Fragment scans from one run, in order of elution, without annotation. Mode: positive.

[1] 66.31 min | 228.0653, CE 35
-----
218.8143  45
216.9370  119
211.0940  232
210.0773  371
200.0190  281
192.0343  75
186.8020  999
184.1048  38
181.9347  200
172.1021  74
168.1437  72
165.1920  50
157.0765  42
83.9151  41
-----

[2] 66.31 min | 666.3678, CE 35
-----
653.8145  216
648.4709  999
647.5245  244
631.4169  225
606.3757  158
599.4145  188
596.4709  278
589.5128  197
448.4104  231
439.2599  151
425.2193  189
387.0202  146
355.1818  204
233.1006  164
-----

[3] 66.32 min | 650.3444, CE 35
-----
632.4352  451
631.4689  999
627.7479  268
614.4748  234
613.6634  343
607.1619  277
605.2165  270
603.9106  228
563.9572  201
559.2874  348
487.5967  251
470.4128  268
363.9670  194
184.0805  405
-----

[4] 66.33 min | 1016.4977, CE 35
-----
998.3406  511
980.4648  94
941.6427  78
887.4437  223
854.4739  999
851.5378  75
836.3694  366
818.5283  124
725.4112  223
707.3663  150
689.5287  59
529.4917  131
461.2944  125
308.1401  530
-----

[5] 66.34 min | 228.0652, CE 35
-----
211.2260  203
210.1099  466
208.0053  81
200.2280  206
198.9739  94
192.0850  70
186.8819  999
185.1958  51
182.0317  172
171.9631  80
170.9095  49
166.2029  59
154.1059  57
130.0740  65
-----

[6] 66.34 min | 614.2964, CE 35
-----
604.5411  225
596.2326  898
595.2958  999
579.4260  255
569.4313  298
556.8780  409
553.5595  362
533.3655  235
469.3907  201
411.1746  253
376.4166  212
367.2323  333
361.0317  249
303.1312  216
-----

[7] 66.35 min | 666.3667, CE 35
-----
656.8780  306
651.4079  288
648.5190  999
647.5745  565
633.8655  204
629.5361  316
585.0581  231
486.7944  338
481.4383  356
434.7560  275
425.3394  226
337.9510  171
306.8799  200
215.2393  205
-----

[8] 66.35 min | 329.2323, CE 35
-----
311.0745  999
310.2276  251
308.2560  57
297.1495  152
288.0378  193
287.0977  61
282.8843  62
279.2379  56
270.1724  554
269.2005  63
255.1470  73
252.9420  157
251.1480  124
174.8488  69
-----

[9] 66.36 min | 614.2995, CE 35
-----
599.1708  161
596.2399  999
595.2853  819
587.8333  173
581.3702  192
577.3256  132
570.4213  206
553.2337  120
535.5793  128
533.5981  132
503.8344  114
479.2241  211
439.2783  125
411.2094  135
-----

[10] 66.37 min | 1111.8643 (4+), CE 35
-----
1575.2069  192
1518.4706  999
1364.1344  84
1295.9148  70
1235.2874  122
1113.6953  69
1093.8782  162
1076.0603  105
1050.5837  200
1031.9622  76
1012.5818  169
705.0539  463
648.5175  154
595.8270  75
-----

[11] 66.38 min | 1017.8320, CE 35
-----
999.3218  663
981.5741  96
942.5389  145
914.6517  148
914.0256  125
888.4207  168
855.5507  999
854.7096  300
837.5521  437
836.6948  140
819.6624  114
726.3436  122
309.1365  184
308.2090  680
-----

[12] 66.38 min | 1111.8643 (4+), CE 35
-----
1575.3315  73
1519.5714  51
1518.7571  999
1408.9091  78
1364.1146  101
1069.8053  50
1023.5178  53
1012.7932  150
705.4918  47
704.8522  280
696.3955  65
648.9589  50
648.2737  97
618.5344  54
-----

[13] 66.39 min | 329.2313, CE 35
-----
315.1903  85
311.2553  999
297.0251  75
288.0920  175
287.0217  99
283.2151  84
271.2430  66
270.1155  605
268.9992  156
253.0181  262
251.0679  126
236.1823  91
235.2956  73
213.0151  87
-----

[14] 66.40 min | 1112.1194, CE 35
-----
1067.7405  270
1048.5873  275
1013.1656  728
914.4017  520
909.5710  280
883.6830  437
863.5721  557
810.0244  963
737.0190  556
705.1119  999
691.2972  246
498.8566  276
423.2415  584
395.4634  291
-----

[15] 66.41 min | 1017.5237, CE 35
-----
999.5605  262
998.4092  479
980.5215  126
942.3585  113
887.3181  137
855.4305  451
854.4545  999
837.6403  121
836.4700  298
818.6686  119
726.3477  124
725.2834  235
461.4160  218
308.0344  766
-----

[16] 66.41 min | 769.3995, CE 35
-----
754.2174  195
752.6197  415
751.5284  999
749.7859  209
733.3759  466
725.2982  605
677.5645  254
655.1445  346
623.6857  253
597.2906  199
523.2427  240
518.0799  234
469.3252  206
339.2296  416
-----

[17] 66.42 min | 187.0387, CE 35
-----
170.0856  48
160.1361  175
146.1140  55
144.0825  999
143.0297  272
132.0697  94
131.1371  50
116.0242  299
114.9218  118
-----

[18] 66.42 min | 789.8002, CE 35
-----
772.5363  517
771.4449  825
768.3950  197
743.6594  222
729.3202  167
698.0778  168
639.3228  195
638.4678  210
617.3821  192
599.3865  180
519.0683  551
447.3489  273
271.1068  999
248.0606  230
-----

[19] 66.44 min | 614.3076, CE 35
-----
596.3635  831
595.4460  999
585.5490  195
582.3082  128
577.6243  205
570.4394  283
553.7750  176
539.4546  116
533.2917  132
437.7201  99
411.5076  99
360.9684  110
357.1617  164
345.1508  101
-----

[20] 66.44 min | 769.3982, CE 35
-----
752.4509  144
751.4122  999
750.5624  194
733.6844  193
724.6315  129
711.2861  110
670.9110  119
607.4658  271
605.4847  144
571.2425  118
556.0585  154
555.1610  110
491.4884  155
444.4201  107
-----

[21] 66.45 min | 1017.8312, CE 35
-----
999.4659  521
981.4958  161
970.4915  322
942.5886  354
899.2991  256
888.3785  279
879.4912  150
878.7477  320
855.4666  999
854.5171  295
837.7837  205
726.5590  151
309.2404  452
308.1754  575
-----

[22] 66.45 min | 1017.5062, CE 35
-----
999.4291  198
998.3608  519
980.4976  303
888.3712  109
887.4421  323
869.4065  135
855.5607  399
854.3531  999
837.5272  176
836.4351  552
725.3378  275
707.3822  147
689.5384  134
308.1071  871
-----

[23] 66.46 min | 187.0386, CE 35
-----
159.9685  156
143.9917  999
142.9999  233
132.0301  125
131.1680  45
115.9813  156
115.0396  101
-----

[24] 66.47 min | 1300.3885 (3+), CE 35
-----
1806.0129  245
1619.1726  160
1551.1791  551
1278.5686  515
1170.2888  500
1138.6312  367
1113.8242  316
650.2360  999
-----

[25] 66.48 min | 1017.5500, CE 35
-----
999.4282  391
998.4207  444
980.6316  136
941.4976  98
887.3828  215
878.6412  128
855.4052  601
854.4041  999
851.6135  122
837.3816  170
836.5598  353
819.5286  101
725.5291  214
308.0403  619
-----

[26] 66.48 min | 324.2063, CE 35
-----
268.1684  999
212.1663  31
-----

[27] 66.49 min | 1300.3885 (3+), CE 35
-----
1928.9656  226
1486.1969  999
1338.0101  229
1336.3899  174
1283.4585  122
1282.5178  130
1228.4128  460
1027.9447  461
991.5380  212
-----

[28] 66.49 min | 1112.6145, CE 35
-----
1094.6816  259
1051.2013  185
1013.9723  177
1013.1208  999
950.5323  286
947.5714  169
736.9932  216
728.9002  169
705.5201  588
704.7917  725
695.9327  280
673.1517  149
592.2169  575
383.3753  160
-----

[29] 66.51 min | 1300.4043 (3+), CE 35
-----
1706.5150  450
1692.2656  124
1547.1649  246
1486.6895  280
1409.7822  326
1408.8517  999
1282.5100  150
1167.8882  662
1025.8191  340
927.7062  255
926.5251  219
799.2634  585
773.7642  140
591.9103  259
-----

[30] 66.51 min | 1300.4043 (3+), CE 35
-----
1880.7463  59
1691.9625  319
1550.5338  160
1486.5421  103
1450.8414  89
1408.9272  643
1319.2952  230
1264.4834  150
1256.2427  999
1245.7550  252
1244.1338  630
1183.6479  115
1178.3535  191
688.2283  140
-----

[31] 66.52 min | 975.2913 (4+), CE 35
-----
1692.0886  367
1564.0326  115
1245.6475  273
1032.9435  105
957.1313  193
942.3198  279
927.6796  111
813.5800  211
799.5297  413
704.9732  999
696.1192  132
648.9119  98
648.2925  177
591.9506  99
-----

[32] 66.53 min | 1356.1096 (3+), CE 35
-----
1797.7864  109
1796.9332  999
1648.0173  140
1533.8979  71
1404.1498  102
1304.4917  79
1303.5900  166
1297.2631  81
1247.5708  402
1232.0319  233
1218.8989  97
1198.3135  533
1192.4868  77
1183.2367  72
-----

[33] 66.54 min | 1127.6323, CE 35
-----
1109.2729  335
1108.4524  999
1091.8921  275
1081.2561  272
1073.8569  359
1041.2332  408
995.7788  267
965.9272  215
961.7262  252
926.1067  287
809.5565  505
797.3469  338
625.7123  217
449.6761  306
-----

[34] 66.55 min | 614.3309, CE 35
-----
597.1855  464
596.1424  536
595.3405  999
582.1397  285
546.9739  151
533.3902  173
529.5977  158
526.4902  186
499.3106  162
493.7121  267
485.1511  144
446.4298  224
412.9811  124
361.1909  583
-----

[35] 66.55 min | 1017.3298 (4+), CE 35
-----
998.5948  570
980.6355  177
887.3802  151
869.4139  120
855.4315  205
854.3853  999
851.3995  94
837.4373  114
836.3613  265
725.2565  312
707.5732  168
529.4214  145
461.2797  104
308.0210  576
-----

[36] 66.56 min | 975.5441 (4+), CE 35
-----
1692.8876  158
1691.8378  245
1245.9452  186
1034.0074  216
957.2149  115
942.4510  173
927.5066  119
859.7026  153
813.6052  101
800.4944  98
799.5300  440
705.1151  999
667.5447  128
648.4495  230
-----

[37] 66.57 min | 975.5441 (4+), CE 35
-----
1692.8641  322
1691.9426  814
1550.8499  208
1245.9771  776
1237.4630  219
1180.0479  206
942.5193  396
813.6829  512
799.5920  843
782.7121  206
705.4847  791
704.8620  999
648.5972  459
634.5114  212
-----

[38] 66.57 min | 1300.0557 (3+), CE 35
-----
1494.3912  459
1282.8416  476
1272.1649  225
1255.4573  228
1250.5205  310
1185.5726  222
1140.8276  999
1085.3413  156
695.8496  327
593.4218  368
457.0732  451
-----

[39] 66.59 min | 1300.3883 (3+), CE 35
-----
1281.6943  918
1256.3612  179
1237.3678  196
1223.1594  568
1184.0667  279
1170.5227  239
1102.1479  429
1008.6052  439
1000.5371  999
-----

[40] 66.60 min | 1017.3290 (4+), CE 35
-----
1247.4149  333
1076.7970  442
1074.9644  263
1063.5172  502
999.5217  535
998.3418  401
995.0039  277
970.6165  288
855.3497  999
854.3762  881
836.5717  512
780.6146  310
461.3995  318
308.1709  720
-----

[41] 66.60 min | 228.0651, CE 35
-----
217.9102  105
217.0261  364
211.0814  999
208.0524  947
201.1500  363
187.9404  142
187.0296  226
185.0746  71
182.9769  136
172.9893  65
155.0710  222
146.9698  74
141.9537  95
108.9935  78
-----

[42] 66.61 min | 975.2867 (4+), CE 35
-----
1692.5514  263
1691.6794  248
1245.5831  130
1179.9071  91
1033.7805  120
942.4860  344
927.6157  110
813.3515  157
800.3355  126
799.4119  529
705.0530  999
696.2403  140
648.6259  430
535.2423  92
-----

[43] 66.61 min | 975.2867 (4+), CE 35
-----
1691.8757  239
1272.8225  199
1245.8467  999
1033.9081  324
956.6920  271
942.1961  714
827.6818  200
813.5247  193
812.4374  565
794.5423  259
704.9842  680
683.5972  407
666.3586  282
639.7334  199
-----

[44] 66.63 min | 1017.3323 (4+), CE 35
-----
1247.4985  192
1155.2124  204
999.5808  829
998.4041  549
981.7814  221
980.5876  200
942.5012  223
888.5007  174
878.7034  362
855.3021  999
854.4917  945
836.5420  464
707.4600  371
308.1078  818
-----

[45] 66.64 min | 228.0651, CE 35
-----
217.8989  137
216.9538  474
211.0588  999
208.1604  679
201.0436  310
193.0976  91
187.9821  121
187.0218  237
185.0140  117
182.9844  131
171.0593  89
169.0370  165
155.0374  283
142.0423  87
-----

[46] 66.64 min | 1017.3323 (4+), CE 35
-----
1268.9330  228
1247.7107  484
1183.4437  337
1156.2161  313
1155.4420  914
1063.7959  290
999.4552  372
970.9321  999
914.5858  420
879.3616  440
878.5952  622
855.4312  323
778.0408  215
765.7168  335
-----

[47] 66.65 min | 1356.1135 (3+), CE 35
-----
1847.4440  87
1797.0421  999
1796.2916  68
1748.2513  65
1648.4243  101
1460.9305  108
1404.6194  74
1303.5730  94
1247.9902  224
1247.2908  176
1232.0044  226
1218.9253  69
1198.2485  672
1183.4457  136
-----

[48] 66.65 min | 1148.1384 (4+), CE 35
-----
1582.5414  110
1525.6163  116
1469.5931  228
1468.9260  156
1420.4224  149
1419.5620  565
1370.0182  205
1334.6832  999
962.1724  107
961.5039  360
876.5000  255
848.6494  88
827.2885  198
770.3754  160
-----

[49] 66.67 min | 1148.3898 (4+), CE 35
-----
1525.5052  163
1469.4567  100
1468.8268  260
1419.2531  439
1369.8669  205
1334.4764  999
961.5957  299
905.2891  227
876.7334  141
869.4951  108
841.1582  97
827.0306  136
770.5694  148
678.4482  116
-----

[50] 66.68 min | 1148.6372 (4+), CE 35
-----
1469.1914  460
1419.6526  517
1370.2438  648
1334.9210  999
1334.3000  837
961.7482  369
953.0959  87
926.7218  125
926.1107  583
916.9698  98
876.7645  356
827.3093  281
770.6223  222
634.3923  79
-----

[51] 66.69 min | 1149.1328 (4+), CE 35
-----
1526.3821  378
1470.1085  306
1469.2208  389
1420.2336  879
1370.5568  824
1335.5629  999
1334.9366  990
1334.2909  544
962.1216  533
961.4142  365
926.4111  573
876.7086  652
827.2440  282
770.8795  325
-----

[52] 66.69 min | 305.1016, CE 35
-----
287.1803  31
203.0147  999
-----

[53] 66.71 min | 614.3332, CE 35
-----
604.8820  220
597.5117  158
596.3333  999
595.5068  707
581.4789  155
570.6339  235
556.1638  134
548.2108  236
534.0084  131
525.4910  176
490.5752  137
370.6827  205
361.0598  206
349.1516  147
-----

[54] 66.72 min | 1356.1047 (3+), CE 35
-----
1847.6368  133
1797.7225  483
1797.0085  999
1648.9125  125
1648.2101  167
1460.7762  116
1404.1285  180
1304.6409  100
1303.7863  99
1248.1552  339
1247.2959  287
1232.2593  272
1218.9973  149
1198.4297  820
-----

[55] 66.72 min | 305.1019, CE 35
-----
287.2195  30
203.0165  999
-----

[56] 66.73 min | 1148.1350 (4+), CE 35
-----
1468.9025  602
1419.4032  688
1369.6766  321
1357.8870  219
1334.5236  999
1129.4714  283
1053.4702  121
985.4441  176
961.4719  189
959.1841  119
926.2727  506
827.1271  227
746.3857  155
622.3616  148
-----

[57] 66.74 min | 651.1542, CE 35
-----
633.3442  31
565.2205  50
519.1476  615
501.2558  21
475.2161  34
433.1291  44
271.0641  999
-----

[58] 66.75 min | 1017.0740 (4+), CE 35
-----
1227.9103  240
999.4734  136
998.4772  890
980.6663  318
962.8042  103
885.3822  118
881.6523  141
854.4852  999
836.4366  522
725.4072  316
707.4070  157
689.3304  103
461.4161  128
308.1728  448
-----

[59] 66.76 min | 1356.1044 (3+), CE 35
-----
1847.4602  102
1797.6956  388
1796.9938  999
1648.3739  247
1404.2500  121
1303.6339  122
1248.4736  122
1247.5732  553
1232.1166  306
1218.9213  85
1198.4456  834
1192.5873  94
1183.5277  114
570.5656  95
-----

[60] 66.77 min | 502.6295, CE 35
-----
485.3207  270
484.3496  999
467.1401  142
458.5410  140
456.3271  157
392.1567  134
389.3006  122
373.2482  139
369.0927  137
345.0519  128
316.0994  130
290.1882  112
284.1880  130
221.0720  123
-----

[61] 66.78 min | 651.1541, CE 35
-----
565.2526  43
519.1946  605
475.2407  30
433.1398  67
271.0977  999
-----

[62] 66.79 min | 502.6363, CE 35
-----
485.2696  999
484.2780  840
481.7715  226
470.7151  108
457.2744  335
445.3484  113
444.0838  244
435.2906  183
357.1717  174
341.0971  85
316.9945  190
303.3076  169
237.1541  135
232.0157  105
-----

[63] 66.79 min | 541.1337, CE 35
-----
524.2925  248
523.3534  999
522.4581  902
505.2893  270
504.0910  218
481.3275  389
480.4666  274
456.1347  229
451.5244  280
437.1995  733
425.3461  228
406.4089  486
353.3228  310
255.1348  270
-----

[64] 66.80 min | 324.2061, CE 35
-----
268.1760  999
212.1989  31
-----

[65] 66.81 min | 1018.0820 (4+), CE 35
-----
1269.1664  246
1247.6161  603
1183.7043  198
1156.6324  189
1155.8571  999
1154.9918  430
1120.0588  201
970.8004  612
914.4398  349
879.6307  371
878.7834  681
855.3477  198
766.1207  238
765.4568  296
-----

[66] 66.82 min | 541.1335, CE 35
-----
523.4593  999
522.4908  372
503.3875  99
495.1896  156
481.4836  214
474.4797  118
455.4037  123
452.4788  109
437.2136  208
411.3899  104
406.4034  323
379.1816  103
349.2225  143
213.0833  147
-----

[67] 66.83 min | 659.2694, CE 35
-----
641.3303  999
627.2497  71
623.0944  22
609.2595  45
-----

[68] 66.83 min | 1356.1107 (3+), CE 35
-----
1847.2450  79
1796.7159  999
1590.9357  92
1460.3041  113
1404.0422  138
1303.9319  152
1303.0814  79
1247.9827  85
1247.3038  422
1231.7173  270
1199.2290  98
1198.0597  699
1183.3533  99
1154.9197  101
-----

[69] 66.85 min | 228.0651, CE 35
-----
219.0373  77
216.9669  162
210.1517  709
208.1194  170
199.9637  292
192.0259  181
186.9307  999
186.0332  69
182.0518  232
170.1086  54
166.1373  60
164.1101  80
151.8459  46
118.0300  46
-----

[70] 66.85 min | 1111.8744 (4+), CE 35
-----
1523.2473  437
1149.5894  173
1093.4718  999
1035.1648  188
1031.2465  500
1023.6682  363
967.2253  195
949.9645  426
928.7383  495
820.9382  635
673.2557  240
661.5946  187
648.3480  248
519.3098  285
-----

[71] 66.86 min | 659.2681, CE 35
-----
641.2963  999
627.4962  61
626.8005  50
623.4302  21
615.3228  41
613.4196  25
609.3583  39
504.2609  32
-----

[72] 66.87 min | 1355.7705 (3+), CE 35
-----
1846.9548  162
1796.6849  999
1648.1204  262
1591.1320  152
1460.3829  159
1338.3326  137
1303.4617  137
1247.3699  365
1231.6238  223
1218.7797  139
1198.1288  722
1192.4055  119
1183.4384  180
570.7380  134
-----

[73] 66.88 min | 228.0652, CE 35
-----
210.1137  591
208.0502  118
207.2331  155
200.1066  229
192.0457  102
186.9709  999
186.0762  230
184.1828  116
182.1314  224
180.2061  79
175.0747  105
171.1513  103
141.9195  77
130.0133  102
-----

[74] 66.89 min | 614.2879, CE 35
-----
597.4991  150
596.4114  904
595.4025  999
592.4825  123
570.4915  167
568.0914  178
554.5811  128
546.8045  181
495.3854  140
471.2631  135
398.7347  168
380.9965  161
360.9856  193
328.2623  141
-----

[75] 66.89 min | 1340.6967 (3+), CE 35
-----
1872.0961  239
1418.8500  720
1369.2505  387
1324.0466  203
1311.0015  512
1300.5925  394
1295.1689  222
1293.7454  999
1273.3567  451
1183.5314  282
1093.6003  246
1016.7980  294
997.7565  324
456.4734  267
-----

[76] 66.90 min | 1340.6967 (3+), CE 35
-----
1704.3754  259
1617.3213  207
1609.2200  234
1607.9945  123
1533.8080  406
1476.4215  143
1475.4716  999
1464.1969  149
1306.3092  406
1007.6978  322
786.8824  155
640.2805  57
528.8502  93
-----

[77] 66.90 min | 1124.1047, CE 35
-----
1114.3391  706
1106.8864  559
1105.6907  364
1078.8516  816
1028.7637  366
991.4817  999
975.1239  440
960.6886  562
922.1775  688
891.2390  501
832.7198  394
805.8407  328
723.0087  366
519.2144  362
-----

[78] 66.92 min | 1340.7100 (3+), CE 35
-----
1784.7512  598
1755.0804  395
1753.9138  297
1638.8739  245
1624.5089  319
1609.2811  521
1483.1488  267
1304.7803  367
1296.7107  263
1267.9827  392
1183.6056  200
1143.5497  210
1078.6244  999
832.4965  504
-----

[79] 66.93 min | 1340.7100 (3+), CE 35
-----
1617.8115  284
1608.9188  925
1475.3013  266
1322.5295  533
1186.5017  999
1168.1367  295
1163.5459  556
1131.1188  855
1128.2544  522
1029.6361  455
978.2240  277
817.9753  416
741.3142  493
622.5625  461
-----

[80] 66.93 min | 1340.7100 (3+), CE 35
-----
1533.4489  479
1492.0723  417
1440.5487  555
1322.6052  492
1305.8192  232
1304.8458  999
1281.7310  888
1165.1919  349
1156.0200  412
932.5435  185
737.7316  960
507.4894  207
-----

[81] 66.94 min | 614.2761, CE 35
-----
599.5674  201
596.4705  637
595.5405  999
582.1591  381
578.3829  167
569.3589  493
554.8125  329
541.6505  276
533.2990  232
522.6439  358
521.5396  226
467.5324  250
449.9138  187
431.7294  345
-----

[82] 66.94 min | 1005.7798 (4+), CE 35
-----
1437.2635  624
1281.0066  449
1210.2725  398
1089.7751  720
1078.3215  416
989.1335  634
987.4868  999
975.1053  406
972.5760  499
927.3798  449
923.1187  988
913.4817  581
843.4122  479
629.5247  401
-----

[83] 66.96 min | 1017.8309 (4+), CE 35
-----
1268.5171  230
1247.8765  176
1247.1449  356
1212.7446  162
1156.1644  877
1155.3926  696
1120.1731  348
1063.7859  965
999.6407  154
998.8323  182
970.8828  919
914.4064  423
878.7356  999
855.3994  262
-----

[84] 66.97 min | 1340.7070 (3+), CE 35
-----
1812.8507  266
1723.7916  999
1500.3040  154
1391.0433  378
1358.4323  405
1319.2466  359
1292.6165  188
1274.0939  339
1205.0199  783
1203.9590  295
510.5999  157
-----

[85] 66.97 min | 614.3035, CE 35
-----
596.2131  999
595.2903  833
586.3493  239
571.5035  312
570.2798  279
569.5009  183
555.6257  162
533.4227  240
477.0234  184
448.8313  372
411.4255  217
361.1121  202
330.0239  168
283.1032  182
-----

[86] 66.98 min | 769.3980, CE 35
-----
751.1413  999
736.8807  260
733.3440  329
720.5923  192
705.2951  303
643.3278  261
617.2742  164
607.4203  363
605.4435  181
571.3902  206
557.4538  168
547.3858  186
514.9958  200
463.4167  500
-----

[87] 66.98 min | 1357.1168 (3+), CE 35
-----
1847.6798  90
1797.8353  591
1797.1624  840
1649.1293  209
1648.3806  110
1591.6744  121
1461.5497  89
1404.2909  89
1304.4780  115
1303.7136  90
1247.9133  533
1232.4517  331
1198.6262  999
1183.7336  148
-----

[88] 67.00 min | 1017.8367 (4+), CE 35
-----
1268.7539  265
1183.4329  442
1155.7554  999
1154.8911  364
1120.3247  250
1063.7610  653
999.1799  327
998.1831  376
972.0009  261
970.8335  993
879.4508  380
878.5972  824
851.0863  445
765.4799  334
-----

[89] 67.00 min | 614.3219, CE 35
-----
604.5476  456
597.4531  294
596.5479  691
595.5289  999
590.6962  493
577.3792  220
569.9745  413
540.2042  183
534.5689  246
515.9124  219
479.9423  249
445.4863  235
434.7057  217
421.1037  184
-----

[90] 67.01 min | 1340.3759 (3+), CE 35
-----
1618.7103  538
1617.9906  810
1617.3627  536
1609.1716  767
1608.4408  245
1476.8523  590
1420.7689  218
1369.8486  748
1320.4390  951
1216.9524  184
973.5219  387
819.0440  179
622.4470  999
561.1008  221
-----

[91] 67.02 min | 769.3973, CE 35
-----
753.6464  229
751.4404  999
725.2499  161
715.4191  136
711.5595  86
709.9036  81
709.0980  91
655.3458  170
633.5305  76
625.6575  108
607.5816  227
605.3307  74
463.4149  195
458.3092  105
-----

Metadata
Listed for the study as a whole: Petroselinum crispum, blank sample
MS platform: LTQ-FT (Thermo Fisher Scientific)
This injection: cultivar: Paramount; treatment: cultivation shelf grown; tissue: shoot; organism: Petroselinum crispum
Title: LC-MS analysis of parsley
